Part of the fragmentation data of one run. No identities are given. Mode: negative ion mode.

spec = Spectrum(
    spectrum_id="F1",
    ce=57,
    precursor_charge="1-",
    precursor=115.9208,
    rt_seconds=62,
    productMz=[99.9259, 83.9843, 82.0820, 58.9284],
    h=[100, 13, 12, 10]
)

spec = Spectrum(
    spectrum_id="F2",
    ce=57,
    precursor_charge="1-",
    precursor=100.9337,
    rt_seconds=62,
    productMz=[98.8589, 92.3750, 50.4481],
    h=[87, 96, 100]
)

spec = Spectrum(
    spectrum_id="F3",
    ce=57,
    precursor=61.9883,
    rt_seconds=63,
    productMz=[61.9883],
    h=[100]
)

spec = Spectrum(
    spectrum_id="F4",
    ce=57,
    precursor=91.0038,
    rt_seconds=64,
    productMz=[71.8201, 56.3812],
    h=[99, 100]
)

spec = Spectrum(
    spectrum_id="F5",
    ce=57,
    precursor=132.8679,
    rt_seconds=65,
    productMz=[132.8679, 104.9037],
    h=[100, 1]
)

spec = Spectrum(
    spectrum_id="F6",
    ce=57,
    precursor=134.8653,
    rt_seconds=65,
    productMz=[134.8654, 107.0363, 99.9263],
    h=[100, 1, 1]
)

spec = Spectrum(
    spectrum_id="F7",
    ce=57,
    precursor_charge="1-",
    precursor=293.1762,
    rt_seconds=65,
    productMz=[293.1765, 264.9141, 236.1054, 235.1344, 221.1546, 220.1468, 207.1395, 205.1234, 204.1160, 193.1595, 192.1156, 190.1007, 177.0925, 148.0529, 136.0894, 127.0766, 96.9602, 71.0139],
    h=[42, 4, 100, 4, 92, 45, 6, 7, 3, 4, 6, 2, 4, 17, 2, 3, 7, 9]
)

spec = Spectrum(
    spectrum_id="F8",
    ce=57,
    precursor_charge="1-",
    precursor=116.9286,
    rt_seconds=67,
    productMz=[116.9285, 103.9644, 99.9259, 99.0089, 73.0295],
    h=[94, 3, 81, 10, 100]
)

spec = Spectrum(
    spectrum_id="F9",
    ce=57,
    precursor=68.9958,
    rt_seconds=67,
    productMz=[68.9958],
    h=[100]
)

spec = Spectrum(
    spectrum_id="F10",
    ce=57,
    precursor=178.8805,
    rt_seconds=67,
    productMz=[178.8805, 114.9598, 114.9363, 57.9756],
    h=[76, 1, 49, 100]
)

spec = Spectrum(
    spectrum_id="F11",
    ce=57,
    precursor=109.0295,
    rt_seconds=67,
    productMz=[109.0295, 55.9824],
    h=[100, 6]
)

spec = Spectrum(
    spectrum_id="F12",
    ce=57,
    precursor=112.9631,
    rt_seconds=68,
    productMz=[68.9958],
    h=[100]
)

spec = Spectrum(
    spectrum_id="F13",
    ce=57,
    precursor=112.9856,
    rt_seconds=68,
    productMz=[112.9854, 68.9958],
    h=[4, 100]
)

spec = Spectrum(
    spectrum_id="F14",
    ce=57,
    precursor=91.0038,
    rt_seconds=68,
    productMz=[77.1898],
    h=[100]
)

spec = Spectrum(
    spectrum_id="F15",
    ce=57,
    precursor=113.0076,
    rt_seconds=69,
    productMz=[68.9958],
    h=[100]
)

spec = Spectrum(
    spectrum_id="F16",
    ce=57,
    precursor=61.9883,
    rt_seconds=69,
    productMz=[61.9883],
    h=[100]
)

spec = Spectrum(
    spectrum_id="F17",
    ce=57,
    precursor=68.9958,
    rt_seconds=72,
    productMz=[68.9958],
    h=[100]
)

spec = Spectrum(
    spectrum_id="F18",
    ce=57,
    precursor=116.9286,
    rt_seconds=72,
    productMz=[116.9286, 100.9259, 99.9259, 99.0089, 73.0295],
    h=[100, 4, 72, 2, 21]
)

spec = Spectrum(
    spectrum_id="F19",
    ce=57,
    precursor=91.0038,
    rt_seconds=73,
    productMz=[87.6584, 54.0790, 50.5035],
    h=[86, 100, 93]
)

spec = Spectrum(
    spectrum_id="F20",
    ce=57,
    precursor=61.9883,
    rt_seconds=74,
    productMz=[61.9883],
    h=[100]
)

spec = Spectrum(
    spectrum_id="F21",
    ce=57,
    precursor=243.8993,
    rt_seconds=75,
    productMz=[243.8993, 215.9206, 213.9164, 197.9065, 151.9139, 119.9236, 105.9244, 105.9176, 103.9202, 89.9257, 61.9883],
    h=[37, 4, 1, 16, 3, 1, 2, 1, 6, 2, 100]
)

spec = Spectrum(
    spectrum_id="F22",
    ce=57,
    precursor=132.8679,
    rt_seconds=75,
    productMz=[132.8679, 64.2151, 60.3703, 51.2389],
    h=[100, 1, 1, 1]
)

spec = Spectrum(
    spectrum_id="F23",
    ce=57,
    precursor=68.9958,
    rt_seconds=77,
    productMz=[68.9958],
    h=[100]
)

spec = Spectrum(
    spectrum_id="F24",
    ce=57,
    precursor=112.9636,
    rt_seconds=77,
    productMz=[68.9958],
    h=[100]
)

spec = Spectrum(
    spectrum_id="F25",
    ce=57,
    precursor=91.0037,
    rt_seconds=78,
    productMz=[86.3425, 84.1244, 71.1266, 60.1348, 51.7913],
    h=[87, 100, 82, 77, 79]
)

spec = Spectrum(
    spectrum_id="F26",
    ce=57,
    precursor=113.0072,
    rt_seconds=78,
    productMz=[68.9958],
    h=[100]
)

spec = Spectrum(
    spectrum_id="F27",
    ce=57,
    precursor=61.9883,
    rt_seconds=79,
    productMz=[61.9883],
    h=[100]
)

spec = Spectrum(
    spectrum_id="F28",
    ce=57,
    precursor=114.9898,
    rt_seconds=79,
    productMz=[98.0248, 97.9312, 72.0456, 69.9992, 68.9958],
    h=[3, 6, 4, 5, 100]
)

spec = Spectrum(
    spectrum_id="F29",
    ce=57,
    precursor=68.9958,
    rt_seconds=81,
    productMz=[68.9958],
    h=[100]
)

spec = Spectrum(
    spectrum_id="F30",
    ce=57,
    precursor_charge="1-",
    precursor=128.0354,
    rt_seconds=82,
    productMz=[128.0354, 52.1360],
    h=[100, 3]
)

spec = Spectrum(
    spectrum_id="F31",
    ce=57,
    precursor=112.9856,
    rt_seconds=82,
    productMz=[112.9857, 68.9958],
    h=[4, 100]
)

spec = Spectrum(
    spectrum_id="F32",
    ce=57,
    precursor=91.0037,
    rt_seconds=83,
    productMz=[77.9020],
    h=[100]
)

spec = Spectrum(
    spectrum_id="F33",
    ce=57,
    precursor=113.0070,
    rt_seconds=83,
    productMz=[68.9958],
    h=[100]
)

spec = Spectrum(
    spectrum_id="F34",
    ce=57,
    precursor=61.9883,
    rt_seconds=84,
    productMz=[61.9883],
    h=[100]
)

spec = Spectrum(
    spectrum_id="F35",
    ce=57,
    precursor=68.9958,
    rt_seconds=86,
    productMz=[68.9958, 54.0081],
    h=[100, 1]
)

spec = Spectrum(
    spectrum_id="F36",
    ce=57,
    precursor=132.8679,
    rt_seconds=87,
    productMz=[132.8679, 100.0744, 93.9856],
    h=[100, 1, 1]
)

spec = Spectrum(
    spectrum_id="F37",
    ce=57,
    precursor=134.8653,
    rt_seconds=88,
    productMz=[134.8940, 134.8654, 134.8341, 134.0482],
    h=[2, 100, 1, 1]
)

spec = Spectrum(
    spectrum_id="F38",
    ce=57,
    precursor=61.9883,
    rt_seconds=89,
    productMz=[61.9883],
    h=[100]
)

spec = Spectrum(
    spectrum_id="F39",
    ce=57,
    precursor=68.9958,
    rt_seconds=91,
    productMz=[68.9958, 67.2806, 61.1657, 59.4940],
    h=[100, 1, 1, 1]
)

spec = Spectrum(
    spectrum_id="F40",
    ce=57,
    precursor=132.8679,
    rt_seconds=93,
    productMz=[132.8679, 126.1211, 120.7321],
    h=[100, 1, 1]
)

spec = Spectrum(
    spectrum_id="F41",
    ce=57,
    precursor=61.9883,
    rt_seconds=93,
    productMz=[61.9883],
    h=[100]
)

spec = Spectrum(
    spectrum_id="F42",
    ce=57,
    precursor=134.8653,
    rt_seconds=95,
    productMz=[134.8654, 54.9939, 53.0012],
    h=[100, 1, 1]
)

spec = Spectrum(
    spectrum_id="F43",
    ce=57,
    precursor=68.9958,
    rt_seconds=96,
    productMz=[68.9958, 52.3038],
    h=[100, 2]
)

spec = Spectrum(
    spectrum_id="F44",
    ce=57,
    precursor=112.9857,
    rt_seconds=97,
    productMz=[112.9854, 68.9958],
    h=[4, 100]
)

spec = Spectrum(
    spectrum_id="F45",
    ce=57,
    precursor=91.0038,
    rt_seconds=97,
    productMz=[59.9040],
    h=[100]
)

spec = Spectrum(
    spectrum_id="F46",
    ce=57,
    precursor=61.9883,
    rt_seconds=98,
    productMz=[61.9883],
    h=[100]
)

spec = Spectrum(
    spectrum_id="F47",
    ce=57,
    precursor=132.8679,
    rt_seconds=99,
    productMz=[132.8679, 95.8597, 91.9153],
    h=[100, 1, 1]
)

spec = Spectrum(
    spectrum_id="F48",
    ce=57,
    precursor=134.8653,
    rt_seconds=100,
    productMz=[134.8654, 104.9047, 86.0665],
    h=[100, 1, 1]
)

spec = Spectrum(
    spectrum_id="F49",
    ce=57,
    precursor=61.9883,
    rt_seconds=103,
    productMz=[61.9883],
    h=[100]
)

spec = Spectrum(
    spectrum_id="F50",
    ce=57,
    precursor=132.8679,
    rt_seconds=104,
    productMz=[132.8679, 80.0877],
    h=[100, 1]
)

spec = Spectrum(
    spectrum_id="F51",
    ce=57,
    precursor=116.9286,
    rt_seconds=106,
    productMz=[116.9286, 100.9259, 99.9259, 99.0088, 73.0295],
    h=[100, 3, 61, 7, 68]
)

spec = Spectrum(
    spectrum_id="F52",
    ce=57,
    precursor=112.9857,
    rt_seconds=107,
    productMz=[112.9856, 68.9958],
    h=[4, 100]
)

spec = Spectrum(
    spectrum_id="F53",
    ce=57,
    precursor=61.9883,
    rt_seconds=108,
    productMz=[61.9883],
    h=[100]
)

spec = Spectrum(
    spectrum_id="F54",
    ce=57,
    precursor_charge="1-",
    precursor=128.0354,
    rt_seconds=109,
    productMz=[128.0353, 96.7445],
    h=[100, 5]
)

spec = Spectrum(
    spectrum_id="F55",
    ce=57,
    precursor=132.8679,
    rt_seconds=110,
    productMz=[132.8679, 88.0240, 56.9123],
    h=[100, 1, 1]
)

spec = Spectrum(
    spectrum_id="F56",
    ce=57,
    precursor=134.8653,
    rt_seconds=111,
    productMz=[134.8654, 99.8930, 74.0902, 65.0143],
    h=[100, 1, 1, 1]
)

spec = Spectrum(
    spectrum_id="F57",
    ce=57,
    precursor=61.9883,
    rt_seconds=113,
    productMz=[61.9883],
    h=[100]
)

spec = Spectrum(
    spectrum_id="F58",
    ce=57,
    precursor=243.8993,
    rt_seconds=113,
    productMz=[243.8998, 215.9199, 197.9062, 151.9134, 105.9252, 103.9205, 89.9261, 73.8926, 66.0644, 61.9883],
    h=[37, 5, 16, 2, 1, 5, 2, 1, 1, 100]
)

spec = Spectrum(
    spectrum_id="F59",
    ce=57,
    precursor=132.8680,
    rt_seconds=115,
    productMz=[132.8679, 80.8333, 75.3789, 74.4077, 74.3112, 69.2986],
    h=[100, 1, 1, 1, 1, 1]
)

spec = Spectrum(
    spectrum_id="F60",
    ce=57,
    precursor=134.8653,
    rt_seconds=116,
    productMz=[134.8654, 101.0668],
    h=[100, 1]
)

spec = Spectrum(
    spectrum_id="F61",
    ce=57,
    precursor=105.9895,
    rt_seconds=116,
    productMz=[105.9895, 90.1278, 60.0521, 59.9964],
    h=[11, 4, 4, 100]
)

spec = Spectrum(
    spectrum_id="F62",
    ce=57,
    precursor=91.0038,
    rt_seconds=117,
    productMz=[72.5926, 68.4667, 56.6051, 56.2664, 53.9739, 51.3357],
    h=[100, 98, 91, 81, 91, 84]
)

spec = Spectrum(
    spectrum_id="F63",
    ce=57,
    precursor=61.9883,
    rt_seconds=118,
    productMz=[61.9883],
    h=[100]
)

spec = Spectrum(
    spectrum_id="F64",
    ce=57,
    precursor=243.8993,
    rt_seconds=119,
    productMz=[243.8995, 215.9201, 197.9065, 151.9139, 142.9871, 105.9247, 103.9204, 89.9254, 61.9883],
    h=[36, 3, 16, 3, 1, 1, 5, 2, 100]
)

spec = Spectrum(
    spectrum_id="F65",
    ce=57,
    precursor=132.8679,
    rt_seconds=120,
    productMz=[132.8679, 124.2695, 67.5621, 62.2433, 61.5561, 58.4869],
    h=[100, 1, 1, 1, 1, 1]
)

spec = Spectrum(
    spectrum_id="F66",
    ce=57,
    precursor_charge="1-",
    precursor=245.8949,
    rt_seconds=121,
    productMz=[245.8949, 199.9020, 153.9094, 121.9194, 91.9213, 63.9926, 61.9883],
    h=[40, 17, 3, 1, 2, 1, 100]
)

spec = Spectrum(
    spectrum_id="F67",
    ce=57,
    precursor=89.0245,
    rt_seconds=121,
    productMz=[89.0244, 60.6945],
    h=[100, 17]
)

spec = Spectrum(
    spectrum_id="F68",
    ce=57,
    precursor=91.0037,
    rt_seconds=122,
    productMz=[88.2311, 81.4810, 75.9551, 52.1361],
    h=[96, 90, 84, 100]
)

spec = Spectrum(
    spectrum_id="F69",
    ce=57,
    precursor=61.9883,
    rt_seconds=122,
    productMz=[61.9883],
    h=[100]
)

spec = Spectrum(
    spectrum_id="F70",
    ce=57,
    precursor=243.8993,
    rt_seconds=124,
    productMz=[243.8994, 215.9195, 197.9067, 151.9138, 119.9236, 105.9259, 105.9184, 103.9203, 89.9259, 61.9883],
    h=[29, 2, 15, 3, 2, 2, 1, 5, 2, 100]
)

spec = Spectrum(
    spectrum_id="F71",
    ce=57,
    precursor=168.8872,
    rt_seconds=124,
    productMz=[122.8942, 122.8702, 61.9883],
    h=[100, 1, 18]
)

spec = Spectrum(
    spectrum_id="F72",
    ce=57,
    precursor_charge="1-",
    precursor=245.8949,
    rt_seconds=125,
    productMz=[245.8949, 199.9020, 153.9086, 121.9192, 91.9212, 63.9925, 61.9883],
    h=[37, 15, 2, 1, 2, 2, 100]
)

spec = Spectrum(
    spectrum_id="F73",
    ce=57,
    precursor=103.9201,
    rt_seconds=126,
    productMz=[103.9203, 87.9249, 83.9716, 79.9503, 74.0247, 72.0090, 63.0463, 55.0826, 51.0035],
    h=[100, 3, 2, 2, 2, 3, 3, 2, 2]
)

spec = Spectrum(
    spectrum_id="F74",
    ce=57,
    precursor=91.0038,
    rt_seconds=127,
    productMz=[86.2033, 56.5392],
    h=[83, 100]
)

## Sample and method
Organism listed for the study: Eggerthella lenta
MS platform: Thermo Q Exactive HF hybrid Orbitrap
This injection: time: 56; arg group: HR; strain: c; chromatography: HILIC; ACQUITY UPLC BEH Amide (150 x 2.1mm,1.7um); material: Bacterial culture supernatant; sample: HR_c_TP4i_1
Study: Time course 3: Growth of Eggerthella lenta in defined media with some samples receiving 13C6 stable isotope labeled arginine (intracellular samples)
